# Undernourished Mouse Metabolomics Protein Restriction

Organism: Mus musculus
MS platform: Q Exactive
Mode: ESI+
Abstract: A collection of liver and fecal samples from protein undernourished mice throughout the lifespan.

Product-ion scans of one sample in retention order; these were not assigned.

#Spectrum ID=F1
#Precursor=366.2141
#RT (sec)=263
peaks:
(60.0464 173)
(61.9467 30)
(63.9709 31)
(81.0724 57)
(83.0881 57)
(86.0990 737)
(87.0581 176)
(97.0678 31)
(120.0847 296)
(128.1106 58)
(166.0914 133)
(173.1338 999)
(201.1300 338)
(246.8667 37)
(253.8813 37)

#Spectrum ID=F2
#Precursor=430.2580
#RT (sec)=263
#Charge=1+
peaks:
(55.0199 43)
(70.0675 43)
(72.0830 356)
(81.0725 215)
(84.0833 193)
(86.0989 82)
(87.0469 60)
(99.0472 326)
(102.0947 125)
(115.0427 302)
(123.1208 302)
(159.0703 420)
(171.1541 63)
(176.0978 72)
(216.1296 999)
(231.1777 70)
(430.2572 663)

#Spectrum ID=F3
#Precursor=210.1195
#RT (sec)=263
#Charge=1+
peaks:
(67.0563 74)
(95.0884 194)
(96.0837 103)
(110.0634 66)
(111.0714 26)
(122.1003 57)
(123.0842 85)
(124.0796 999)
(137.1006 27)
(138.0959 32)
(140.1113 41)
(150.0961 26)
(164.1121 331)
(165.0957 90)
(167.0995 44)
(168.1075 27)
(192.1077 230)
(210.1188 435)

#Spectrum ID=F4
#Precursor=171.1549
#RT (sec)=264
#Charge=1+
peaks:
(55.0562 345)
(69.0720 108)
(71.9961 36)
(72.0466 999)
(83.0880 418)
(89.0737 833)
(89.9425 81)
(93.0728 152)
(100.1153 37)
(107.0890 103)
(107.9529 45)
(111.0477 40)
(111.0839 339)
(125.1000 259)
(130.9713 41)
(148.9814 94)
(153.0961 43)
(171.1544 854)

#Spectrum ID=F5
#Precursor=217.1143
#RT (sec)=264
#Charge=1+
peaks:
(55.0562 335)
(59.0511 38)
(73.0301 32)
(83.0517 541)
(85.0673 29)
(87.0470 39)
(89.0263 37)
(89.0625 167)
(99.0470 37)
(101.0629 222)
(111.0475 934)
(113.0631 64)
(127.0793 100)
(129.0586 113)
(155.0751 999)
(173.0863 851)
(199.1031 66)
(217.1135 739)

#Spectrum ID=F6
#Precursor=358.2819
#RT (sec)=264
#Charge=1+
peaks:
(69.0721 75)
(81.0725 24)
(83.0880 25)
(86.0990 999)
(126.0257 49)
(137.0639 183)
(147.1244 21)
(158.0920 23)
(167.1726 21)
(187.1949 21)
(199.1866 308)
(227.1821 142)
(233.1249 38)
(245.1935 27)

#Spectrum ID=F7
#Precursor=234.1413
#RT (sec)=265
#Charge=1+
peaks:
(55.0562 110)
(67.0564 23)
(83.0517 177)
(87.0467 21)
(89.0625 71)
(99.0469 23)
(101.0627 109)
(111.0476 400)
(113.0631 32)
(127.0795 41)
(129.0585 69)
(155.0750 411)
(173.0862 402)
(199.1028 41)
(217.1138 999)

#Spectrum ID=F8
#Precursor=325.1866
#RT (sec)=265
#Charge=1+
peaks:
(55.0562 67)
(83.0879 77)
(126.0956 46)
(136.0800 652)
(160.0809 49)
(164.0757 999)
(182.0869 687)

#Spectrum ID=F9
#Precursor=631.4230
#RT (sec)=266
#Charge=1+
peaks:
(70.0672 55)
(72.0830 999)
(74.0623 58)
(86.0991 760)
(159.1180 82)
(164.0759 59)
(171.0819 84)
(185.1707 347)
(187.1136 54)
(213.1674 179)
(231.1772 74)
(270.1530 85)
(288.1640 55)
(383.2397 153)
(401.2511 65)
(419.2637 55)
(482.3117 192)
(500.3236 75)

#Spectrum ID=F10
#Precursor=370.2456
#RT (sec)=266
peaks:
(83.0880 41)
(106.0684 31)
(120.0843 92)
(124.0801 29)
(126.0955 31)
(136.0797 328)
(148.0799 105)
(160.0805 72)
(164.0756 956)
(166.0915 381)
(177.1080 54)
(182.0868 999)
(291.1803 42)
(325.1646 31)

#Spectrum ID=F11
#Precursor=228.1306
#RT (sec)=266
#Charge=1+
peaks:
(55.9364 103)
(67.0565 75)
(95.0886 238)
(96.0838 85)
(119.9786 42)
(122.1003 51)
(123.0845 69)
(124.0796 999)
(128.9545 60)
(138.0960 70)
(163.9453 111)
(163.9706 48)
(164.1122 461)
(167.0987 47)
(181.9559 108)
(192.1077 376)
(210.1191 644)
(228.1301 140)

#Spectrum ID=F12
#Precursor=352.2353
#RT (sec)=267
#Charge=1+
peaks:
(96.0840 55)
(97.0682 40)
(122.0634 35)
(124.0793 265)
(126.0956 39)
(136.0799 365)
(138.0957 461)
(144.0850 43)
(152.0757 152)
(159.0969 68)
(164.0756 999)
(166.0912 87)
(170.0866 57)
(182.0868 301)
(184.1023 98)
(274.1015 48)
(289.1632 147)
(307.1746 332)

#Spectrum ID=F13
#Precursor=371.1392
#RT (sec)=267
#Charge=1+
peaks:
(106.0684 93)
(136.0799 27)
(148.0802 234)
(164.0756 42)
(166.0914 999)
(182.0869 40)
(228.0397 28)
(273.1679 33)
(291.1791 142)

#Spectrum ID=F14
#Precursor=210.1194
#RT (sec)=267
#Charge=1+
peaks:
(67.0565 51)
(95.0885 107)
(96.0837 100)
(110.0634 60)
(111.0713 23)
(122.1000 48)
(123.0840 77)
(124.0796 999)
(137.1002 25)
(138.0957 35)
(140.1112 42)
(150.0955 30)
(164.1120 175)
(165.0961 76)
(167.0988 41)
(168.1068 44)
(192.1078 130)
(210.1187 400)

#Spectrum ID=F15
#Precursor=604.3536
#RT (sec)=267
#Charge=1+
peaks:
(55.0562 31)
(70.0673 999)
(72.0830 380)
(84.0469 72)
(86.0991 109)
(102.0582 38)
(120.0845 566)
(132.1060 84)
(181.1026 62)
(183.1549 24)
(209.0979 52)
(219.1561 135)
(229.1617 790)
(247.1515 137)
(340.1978 38)
(358.2072 39)
(376.1974 54)

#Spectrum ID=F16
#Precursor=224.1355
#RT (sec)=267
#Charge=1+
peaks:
(53.0405 18)
(58.0671 130)
(60.0829 68)
(77.0409 26)
(79.0566 210)
(91.0571 173)
(93.0727 662)
(95.0520 61)
(103.0577 22)
(105.0479 44)
(113.9667 25)
(119.0528 90)
(121.0684 232)
(155.9799 37)
(165.0597 365)
(200.9773 16)
(221.0609 16)
(224.1348 999)

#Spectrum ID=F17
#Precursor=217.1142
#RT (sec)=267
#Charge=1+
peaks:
(55.0562 333)
(59.0512 36)
(67.0564 26)
(83.0517 498)
(85.0672 22)
(87.0468 32)
(89.0259 51)
(89.0624 203)
(99.0469 37)
(101.0629 256)
(111.0475 999)
(113.0631 46)
(127.0793 83)
(129.0586 130)
(155.0751 940)
(173.0861 900)
(199.1023 113)
(217.1136 863)

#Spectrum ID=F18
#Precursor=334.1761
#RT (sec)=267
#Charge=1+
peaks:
(67.0564 25)
(79.0567 29)
(95.0522 38)
(95.0881 22)
(105.0731 73)
(107.0524 534)
(131.0532 24)
(133.0689 630)
(145.0693 310)
(159.0849 48)
(161.0649 158)
(179.0759 60)
(187.0809 188)
(205.0925 134)
(239.1138 53)
(263.1141 139)
(281.1257 999)
(299.1371 30)

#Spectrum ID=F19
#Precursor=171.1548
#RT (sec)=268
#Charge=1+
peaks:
(55.0562 285)
(61.9777 29)
(67.0565 30)
(68.9780 30)
(69.0722 55)
(71.9315 49)
(72.0467 999)
(83.0881 369)
(89.0737 900)
(89.9428 97)
(107.9537 43)
(111.0478 33)
(111.0840 200)
(125.1003 110)
(130.9704 87)
(148.9814 111)
(171.1543 896)

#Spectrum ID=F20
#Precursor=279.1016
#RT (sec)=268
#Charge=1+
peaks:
(91.0569 55)
(92.0522 88)
(105.0731 36)
(108.0477 78)
(117.0732 34)
(121.0323 22)
(122.0747 21)
(124.0906 148)
(149.0280 499)
(156.0163 65)
(161.1016 27)
(165.8763 21)
(173.0562 57)
(182.0623 20)
(201.0525 230)
(204.0497 166)
(219.0635 299)
(279.1014 999)

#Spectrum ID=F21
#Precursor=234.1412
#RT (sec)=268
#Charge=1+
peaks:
(55.0562 82)
(83.0517 133)
(89.0623 77)
(101.0629 61)
(111.0475 362)
(127.0784 37)
(129.0585 65)
(155.0751 358)
(173.0862 392)
(181.2003 25)
(199.1026 65)
(217.1137 999)

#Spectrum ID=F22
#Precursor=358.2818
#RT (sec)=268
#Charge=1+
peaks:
(69.0721 56)
(86.0991 999)
(137.0641 29)
(199.1866 259)
(227.1819 197)
(245.1935 60)

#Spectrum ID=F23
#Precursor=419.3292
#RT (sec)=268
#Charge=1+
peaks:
(55.9190 35)
(57.0719 559)
(71.0878 999)
(85.1038 609)
(127.1522 83)
(134.8907 42)
(135.1079 41)
(149.0280 936)
(159.0968 96)
(199.8549 44)
(209.9688 41)
(324.9642 44)

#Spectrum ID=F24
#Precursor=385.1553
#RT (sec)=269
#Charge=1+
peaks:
(96.0836 46)
(120.0845 65)
(121.0925 34)
(124.0796 244)
(136.1165 29)
(138.0956 74)
(162.0959 31)
(180.1075 999)
(303.1796 346)

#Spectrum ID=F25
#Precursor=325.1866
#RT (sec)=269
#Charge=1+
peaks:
(55.0562 62)
(81.0723 29)
(83.0880 70)
(93.0726 23)
(126.0951 56)
(136.0800 639)
(160.0807 79)
(164.0757 999)
(182.0869 608)

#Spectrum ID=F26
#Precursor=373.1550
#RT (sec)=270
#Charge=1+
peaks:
(55.0562 75)
(83.0881 122)
(86.0992 20)
(108.0841 667)
(122.1003 32)
(126.0953 102)
(148.0803 24)
(150.0959 376)
(166.0913 90)
(168.1071 999)
(233.1723 23)
(275.1837 107)
(293.1616 25)
(293.1949 508)

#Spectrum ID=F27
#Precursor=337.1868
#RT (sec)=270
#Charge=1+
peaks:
(55.0561 57)
(72.0830 413)
(86.0625 82)
(94.0680 43)
(96.0838 45)
(107.0525 143)
(124.0796 364)
(136.0800 653)
(150.0965 38)
(164.0757 999)
(166.0916 39)
(182.0868 899)
(196.1029 82)
(210.1194 35)
(214.1140 80)
(231.1776 272)
(319.1757 36)
(337.1859 121)

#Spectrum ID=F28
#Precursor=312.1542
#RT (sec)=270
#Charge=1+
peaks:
(81.0599 26)
(81.0723 25)
(93.0725 26)
(95.0883 33)
(96.0838 110)
(106.0687 35)
(110.0635 68)
(124.0796 999)
(126.0951 55)
(138.0954 208)
(166.0915 244)
(194.1242 36)
(206.1239 60)
(234.1201 110)
(248.1352 38)
(276.1304 104)
(294.1427 262)
(312.1528 217)

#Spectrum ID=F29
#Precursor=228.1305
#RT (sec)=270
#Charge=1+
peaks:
(55.9365 50)
(67.0564 89)
(95.0885 292)
(96.0837 112)
(110.0635 47)
(119.9789 45)
(122.0998 50)
(123.0840 80)
(124.0796 999)
(128.9545 48)
(146.9654 45)
(163.9449 99)
(164.1120 511)
(165.0957 63)
(181.9565 50)
(192.1074 433)
(210.1190 662)
(228.1294 144)

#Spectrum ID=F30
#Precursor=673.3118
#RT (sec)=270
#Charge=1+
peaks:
(70.0670 57)
(72.0831 141)
(83.0881 50)
(84.0472 65)
(86.0990 167)
(164.0761 145)
(180.1073 81)
(211.1298 102)
(212.1377 51)
(225.1450 109)
(271.1517 59)
(283.1526 62)
(285.1681 348)
(343.1752 365)
(344.1832 999)
(348.8249 53)
(548.9811 56)
(673.3107 710)

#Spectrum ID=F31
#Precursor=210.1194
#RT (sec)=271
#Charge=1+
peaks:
(67.0563 39)
(81.0723 23)
(95.0885 91)
(96.0837 110)
(110.0635 79)
(122.1002 52)
(123.0844 74)
(124.0796 999)
(125.0874 25)
(137.1005 32)
(138.0957 39)
(140.1116 46)
(164.1121 212)
(165.0960 79)
(167.0990 49)
(168.1070 37)
(192.1077 150)
(210.1188 425)

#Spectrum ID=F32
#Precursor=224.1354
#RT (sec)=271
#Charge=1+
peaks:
(58.0671 119)
(60.0829 79)
(79.0567 207)
(91.0571 193)
(93.0728 701)
(95.0519 63)
(103.0570 33)
(105.0479 29)
(113.9671 27)
(114.9511 18)
(119.0529 80)
(121.0685 221)
(141.9630 26)
(155.9803 18)
(159.9743 34)
(165.0597 358)
(200.9777 30)
(224.1349 999)

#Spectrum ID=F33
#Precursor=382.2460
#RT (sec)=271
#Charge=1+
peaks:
(96.0839 32)
(124.0795 130)
(136.0799 342)
(164.0756 965)
(182.0868 999)
(214.1133 42)
(337.1851 23)

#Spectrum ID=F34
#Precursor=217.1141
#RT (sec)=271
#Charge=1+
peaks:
(55.0562 326)
(59.0512 73)
(83.0517 476)
(89.0624 231)
(101.0632 158)
(111.0476 967)
(113.0634 96)
(129.0585 181)
(155.0752 974)
(173.0862 999)
(190.0213 55)
(199.1024 77)
(217.1138 910)

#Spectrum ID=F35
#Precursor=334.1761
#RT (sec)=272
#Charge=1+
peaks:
(67.0562 39)
(99.0473 33)
(105.0732 79)
(107.0525 410)
(107.0887 33)
(126.0266 32)
(133.0690 516)
(145.0695 194)
(159.0849 38)
(161.0647 115)
(179.0756 43)
(187.0811 122)
(205.0923 100)
(208.1256 31)
(239.1142 44)
(263.1146 113)
(281.1258 999)
(299.1376 36)

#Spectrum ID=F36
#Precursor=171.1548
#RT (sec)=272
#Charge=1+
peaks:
(55.0563 241)
(69.0719 40)
(72.0466 999)
(81.0729 34)
(81.9627 36)
(83.0880 314)
(89.0737 972)
(89.9427 58)
(93.0731 68)
(107.0889 71)
(111.0840 138)
(125.0998 87)
(130.9704 100)
(134.9273 36)
(148.9818 146)
(171.1544 909)

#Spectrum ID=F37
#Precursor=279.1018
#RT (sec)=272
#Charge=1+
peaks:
(57.0718 30)
(91.0572 40)
(92.0523 91)
(95.0518 19)
(105.0732 29)
(108.0477 83)
(124.0909 140)
(149.0280 584)
(156.0162 55)
(173.0570 43)
(176.0659 23)
(201.0526 234)
(204.0499 166)
(213.1205 25)
(219.0637 304)
(231.7810 21)
(253.9700 21)
(279.1014 999)

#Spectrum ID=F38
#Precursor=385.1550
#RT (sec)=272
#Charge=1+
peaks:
(96.0838 38)
(120.0845 54)
(121.0923 33)
(124.0796 240)
(136.1161 21)
(138.0956 90)
(162.0965 31)
(180.1075 999)
(303.1795 359)

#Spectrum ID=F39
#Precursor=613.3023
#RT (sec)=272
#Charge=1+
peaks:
(70.0673 119)
(95.0885 130)
(107.0886 133)
(120.0844 99)
(126.0258 633)
(159.0954 91)
(208.0704 94)
(209.1385 276)
(211.1549 103)
(213.1701 96)
(227.1494 166)
(227.1870 112)
(319.2517 184)
(337.2611 329)
(462.2821 999)
(480.2937 450)
(498.3015 315)
(516.3137 165)

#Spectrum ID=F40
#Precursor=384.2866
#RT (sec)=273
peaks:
(96.0838 32)
(120.0844 57)
(121.0923 34)
(124.0796 265)
(136.1167 20)
(138.0957 77)
(162.0961 31)
(180.1074 999)
(295.2142 56)
(303.1795 391)
(313.2244 29)

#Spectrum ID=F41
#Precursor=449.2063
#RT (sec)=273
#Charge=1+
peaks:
(72.0830 195)
(86.0990 269)
(101.0266 60)
(120.0846 224)
(124.0794 77)
(143.1220 59)
(162.0966 183)
(167.0395 60)
(171.1184 61)
(174.0970 57)
(180.1070 65)
(188.1129 56)
(216.1087 412)
(244.1039 214)
(262.1158 195)
(279.1795 94)
(290.1114 150)
(308.1223 999)

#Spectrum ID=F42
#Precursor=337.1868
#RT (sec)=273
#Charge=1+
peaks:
(72.0831 54)
(96.0836 37)
(124.0796 166)
(136.0800 526)
(164.0757 999)
(182.0868 765)
(196.1030 25)
(214.1143 26)
(231.1776 27)

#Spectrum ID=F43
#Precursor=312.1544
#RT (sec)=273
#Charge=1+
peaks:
(55.0197 27)
(81.0722 24)
(96.0837 122)
(101.0265 25)
(110.0635 96)
(110.0998 29)
(124.0796 999)
(125.0873 26)
(126.0950 52)
(138.0957 238)
(166.0915 202)
(194.1236 40)
(206.1243 57)
(234.1196 86)
(248.1357 38)
(276.1323 94)
(294.1425 219)
(312.1534 315)

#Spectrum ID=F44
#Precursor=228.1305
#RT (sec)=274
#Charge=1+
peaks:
(55.9364 65)
(67.0564 75)
(81.0723 41)
(93.0730 56)
(95.0886 294)
(96.0838 97)
(122.1000 46)
(123.0838 68)
(124.0796 999)
(128.9548 66)
(140.1115 41)
(163.9454 85)
(164.1120 485)
(165.0963 54)
(186.9619 76)
(192.1076 431)
(210.1189 768)
(228.1295 189)

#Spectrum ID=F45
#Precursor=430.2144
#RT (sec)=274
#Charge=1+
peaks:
(86.0992 134)
(120.0844 43)
(124.0795 273)
(136.1155 23)
(138.0953 65)
(162.9595 24)
(180.1075 999)
(203.1434 24)
(303.1794 518)

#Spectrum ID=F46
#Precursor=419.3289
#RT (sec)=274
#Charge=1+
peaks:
(57.0719 576)
(71.0878 999)
(85.1037 524)
(99.9252 40)
(149.0279 840)
(210.1183 59)
(220.1788 42)

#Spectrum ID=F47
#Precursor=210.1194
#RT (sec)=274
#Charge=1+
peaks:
(67.0563 29)
(81.0722 23)
(95.0885 97)
(96.0837 95)
(110.0634 55)
(122.1001 46)
(123.0844 73)
(124.0796 999)
(137.0998 25)
(138.0957 27)
(140.1112 38)
(150.0960 24)
(164.1120 183)
(165.0960 83)
(167.0995 47)
(168.1073 30)
(192.1076 119)
(210.1188 372)

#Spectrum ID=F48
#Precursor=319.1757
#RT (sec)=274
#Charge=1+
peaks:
(93.0729 45)
(106.0684 157)
(124.0796 98)
(132.0845 112)
(134.0643 111)
(134.1002 59)
(148.0802 999)
(149.0883 44)
(150.0963 43)
(166.0915 835)
(176.0756 45)
(194.0871 426)
(255.1235 52)
(273.1679 282)
(301.1310 73)
(301.1626 315)
(302.1090 45)
(319.1749 140)

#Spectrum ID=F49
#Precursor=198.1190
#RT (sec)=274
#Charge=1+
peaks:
(81.0726 20)
(93.0728 28)
(95.0884 22)
(96.0838 105)
(110.0635 178)
(124.0796 999)
(138.0957 216)
(149.0644 21)
(166.0914 83)
(180.1080 26)
(198.1185 383)

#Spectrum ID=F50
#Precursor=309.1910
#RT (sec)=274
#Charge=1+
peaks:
(55.0562 581)
(67.0564 41)
(81.0724 53)
(83.0881 959)
(91.0571 36)
(95.0883 86)
(123.0843 30)
(124.0788 35)
(125.1000 34)
(126.0953 999)
(138.0958 166)
(147.0483 30)
(166.0914 494)
(184.1026 131)
(193.1290 31)
(237.0261 32)
(291.1786 642)
(309.1903 106)

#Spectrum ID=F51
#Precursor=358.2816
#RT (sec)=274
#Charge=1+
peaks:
(55.0562 77)
(83.0881 90)
(86.0991 999)
(126.0953 167)
(137.0645 38)
(199.1868 270)
(212.1342 23)
(227.1826 226)
(245.1932 52)

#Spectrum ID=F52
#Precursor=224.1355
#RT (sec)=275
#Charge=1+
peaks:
(58.0672 168)
(59.0512 36)
(60.0828 110)
(71.0513 26)
(73.0671 82)
(77.0406 26)
(79.0567 250)
(91.0571 167)
(93.0728 672)
(95.0520 67)
(105.0480 32)
(113.9673 40)
(119.0529 61)
(121.0686 243)
(159.9744 28)
(165.0599 381)
(200.9788 24)
(224.1351 999)

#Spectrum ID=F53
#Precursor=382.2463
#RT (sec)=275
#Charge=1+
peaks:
(96.0836 33)
(124.0792 107)
(126.0262 42)
(136.0801 344)
(164.0757 799)
(164.8704 26)
(180.1078 41)
(182.0869 999)
(196.1036 24)
(214.1138 43)
(249.0075 21)
(311.2108 25)
(329.2237 26)
(337.1858 51)

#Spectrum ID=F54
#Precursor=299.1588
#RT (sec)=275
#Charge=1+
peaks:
(55.0563 112)
(57.0355 105)
(61.0303 105)
(69.0357 999)
(73.0309 73)
(83.0516 323)
(85.0310 331)
(87.0467 120)
(91.0573 84)
(99.0474 107)
(103.0425 103)
(107.0889 977)
(111.0475 244)
(119.0891 88)
(129.0587 421)
(135.0846 989)
(147.0696 168)
(165.0808 142)

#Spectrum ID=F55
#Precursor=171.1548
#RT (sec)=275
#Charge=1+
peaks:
(55.0562 380)
(56.9235 30)
(67.0565 35)
(69.0720 35)
(72.0466 999)
(81.0721 48)
(83.0881 284)
(89.0737 917)
(97.1038 53)
(100.1154 36)
(107.0887 54)
(107.9538 55)
(111.0839 180)
(125.1002 99)
(130.9708 85)
(147.1426 42)
(148.9821 95)
(171.1544 947)

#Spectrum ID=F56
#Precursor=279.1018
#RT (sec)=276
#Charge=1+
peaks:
(57.0717 27)
(61.9522 19)
(91.0571 33)
(92.0522 77)
(105.0734 28)
(108.0476 95)
(121.0418 19)
(124.0909 116)
(149.0279 525)
(156.0164 54)
(173.0564 73)
(201.0529 227)
(204.0503 150)
(212.7969 25)
(219.0633 314)
(279.1015 999)

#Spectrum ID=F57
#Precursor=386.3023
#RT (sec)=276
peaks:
(81.0725 50)
(105.0732 53)
(120.0845 65)
(124.0795 213)
(125.0828 159)
(138.0954 110)
(159.1217 55)
(180.1074 999)
(181.1109 725)
(244.1591 49)
(255.2180 164)
(273.2301 108)
(279.2191 65)
(297.2310 106)
(303.1795 74)
(304.1828 643)
(315.2413 205)
(333.2527 95)

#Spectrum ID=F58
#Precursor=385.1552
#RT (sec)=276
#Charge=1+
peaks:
(96.0836 27)
(120.0844 67)
(121.0922 32)
(124.0796 267)
(134.1004 27)
(136.1162 22)
(138.0957 84)
(162.0961 28)
(180.1075 999)
(243.1567 56)
(260.0666 27)
(303.1795 427)

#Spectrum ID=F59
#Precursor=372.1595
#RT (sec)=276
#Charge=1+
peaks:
(67.0565 23)
(81.0724 24)
(95.0885 50)
(123.0842 88)
(126.0259 141)
(151.0801 999)
(203.1126 30)
(222.0861 48)
(229.1292 54)
(234.0866 50)
(247.1403 139)
(372.1585 117)

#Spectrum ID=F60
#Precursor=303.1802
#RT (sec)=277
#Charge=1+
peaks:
(79.0567 20)
(96.0837 46)
(120.0847 80)
(121.0924 65)
(124.0796 315)
(136.1160 20)
(138.0954 82)
(180.1075 999)
(243.1558 50)
(257.1361 28)
(303.1791 119)

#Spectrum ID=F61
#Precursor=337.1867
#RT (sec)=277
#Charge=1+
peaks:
(55.0561 65)
(70.0670 20)
(83.0882 69)
(96.0837 37)
(97.0677 32)
(124.0797 152)
(126.0950 60)
(136.0800 525)
(164.0757 999)
(166.0918 34)
(182.0869 731)
(201.0095 20)
(214.1128 39)
(291.1775 30)
(320.1602 24)

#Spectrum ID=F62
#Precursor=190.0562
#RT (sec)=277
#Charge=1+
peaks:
(116.0531 106)
(144.0489 158)
(162.0599 999)
(190.0557 518)

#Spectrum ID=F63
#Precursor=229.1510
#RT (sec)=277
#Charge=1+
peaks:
(67.0564 171)
(69.0721 101)
(79.0566 87)
(81.0724 487)
(91.0570 215)
(93.0727 88)
(97.0679 112)
(105.0732 239)
(107.0888 87)
(119.0893 251)
(121.1050 164)
(123.1207 201)
(147.1214 768)
(157.1060 169)
(165.1325 328)
(175.1172 191)
(193.1280 87)
(229.1504 999)

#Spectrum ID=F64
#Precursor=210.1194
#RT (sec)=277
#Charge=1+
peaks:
(67.0563 25)
(95.0885 92)
(96.0837 93)
(106.0681 24)
(110.0634 69)
(122.1002 52)
(123.0842 88)
(124.0796 999)
(137.1004 29)
(138.0956 35)
(140.1113 34)
(150.0958 26)
(164.1121 180)
(165.0962 90)
(167.0991 49)
(168.1069 35)
(192.1079 107)
(210.1189 392)

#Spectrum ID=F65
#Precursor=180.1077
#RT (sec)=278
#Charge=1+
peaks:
(106.0683 31)
(110.0998 50)
(120.0845 275)
(121.0924 225)
(134.1004 40)
(135.1088 17)
(136.1161 40)
(138.0955 146)
(161.1355 15)
(162.0955 75)
(180.1073 999)

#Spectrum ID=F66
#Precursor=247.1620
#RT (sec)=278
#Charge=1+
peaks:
(67.0564 107)
(69.0720 61)
(81.0724 266)
(91.0571 154)
(95.0884 59)
(97.0678 86)
(105.0732 177)
(107.0888 68)
(119.0893 172)
(121.1050 88)
(123.1208 123)
(133.1053 59)
(147.1214 526)
(157.1057 164)
(165.1325 217)
(175.1171 149)
(193.1281 130)
(229.1504 999)

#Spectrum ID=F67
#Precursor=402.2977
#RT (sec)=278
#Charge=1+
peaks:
(93.0727 232)
(105.0730 310)
(131.0894 276)
(145.1056 267)
(157.1062 254)
(159.1220 288)
(173.1381 258)
(213.1698 196)
(253.2027 663)
(271.2141 619)
(277.2029 241)
(289.2252 729)
(295.2149 363)
(307.2364 373)
(313.2253 965)
(331.2364 999)
(349.2483 429)
(367.2587 234)

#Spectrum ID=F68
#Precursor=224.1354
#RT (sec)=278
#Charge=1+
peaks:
(58.0671 124)
(59.0511 54)
(60.0829 80)
(73.0670 152)
(77.0410 37)
(79.0567 245)
(91.0570 166)
(93.0728 708)
(95.0519 26)
(105.0479 39)
(113.9668 32)
(119.0530 77)
(121.0686 244)
(126.0256 34)
(141.9629 26)
(165.0597 351)
(200.9780 26)
(224.1350 999)

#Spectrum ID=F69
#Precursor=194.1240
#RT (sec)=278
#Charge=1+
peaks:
(55.0562 340)
(58.0672 86)
(69.0720 104)
(91.0570 71)
(96.0839 75)
(97.1042 206)
(98.0632 65)
(106.0591 47)
(107.0526 88)
(107.0887 59)
(109.0684 56)
(124.1161 188)
(135.0485 402)
(138.1323 448)
(152.1118 210)
(166.1280 185)
(176.1203 53)
(194.1235 999)

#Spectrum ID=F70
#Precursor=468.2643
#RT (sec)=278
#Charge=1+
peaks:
(120.0843 37)
(121.0925 54)
(211.1296 180)
(212.1369 121)
(225.1460 120)
(269.1359 129)
(270.1441 113)
(271.1525 91)
(283.1522 77)
(285.1684 432)
(343.1756 145)
(344.1832 999)
(468.2634 700)

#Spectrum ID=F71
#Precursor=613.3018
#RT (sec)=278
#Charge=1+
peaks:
(70.0673 105)
(81.0726 110)
(105.0732 106)
(119.0891 143)
(126.0259 746)
(147.1217 120)
(159.1224 132)
(185.1385 109)
(199.1544 146)
(209.1387 217)
(213.1705 151)
(227.1504 110)
(319.2516 222)
(337.2625 385)
(462.2807 999)
(480.2927 772)
(498.3035 383)
(516.3156 238)

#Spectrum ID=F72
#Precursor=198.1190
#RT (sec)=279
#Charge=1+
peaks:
(79.0565 24)
(93.0728 38)
(96.0839 105)
(110.0632 125)
(114.8645 21)
(120.0844 30)
(124.0796 999)
(126.9597 23)
(138.0957 227)
(166.0914 106)
(180.1068 25)
(193.9740 21)
(198.1186 419)

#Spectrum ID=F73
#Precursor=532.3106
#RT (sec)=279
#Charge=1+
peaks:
(95.0882 124)
(105.0733 113)
(119.0893 120)
(126.0259 999)
(145.1059 109)
(157.1059 122)
(159.1217 168)
(185.1383 107)
(196.0338 118)
(197.1386 113)
(208.0700 283)
(209.1387 110)
(211.1547 132)
(335.2466 407)
(353.2578 223)
(460.2652 289)
(478.2755 619)
(496.2891 341)

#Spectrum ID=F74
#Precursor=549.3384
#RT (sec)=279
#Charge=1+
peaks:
(95.0886 155)
(105.0732 143)
(107.0889 84)
(121.1049 108)
(126.0258 999)
(143.0895 87)
(145.1059 113)
(157.1058 126)
(169.1065 98)
(196.0333 93)
(199.1536 88)
(208.0705 161)
(317.2375 110)
(335.2463 253)
(353.2576 129)
(460.2666 307)
(478.2764 530)
(496.2874 995)
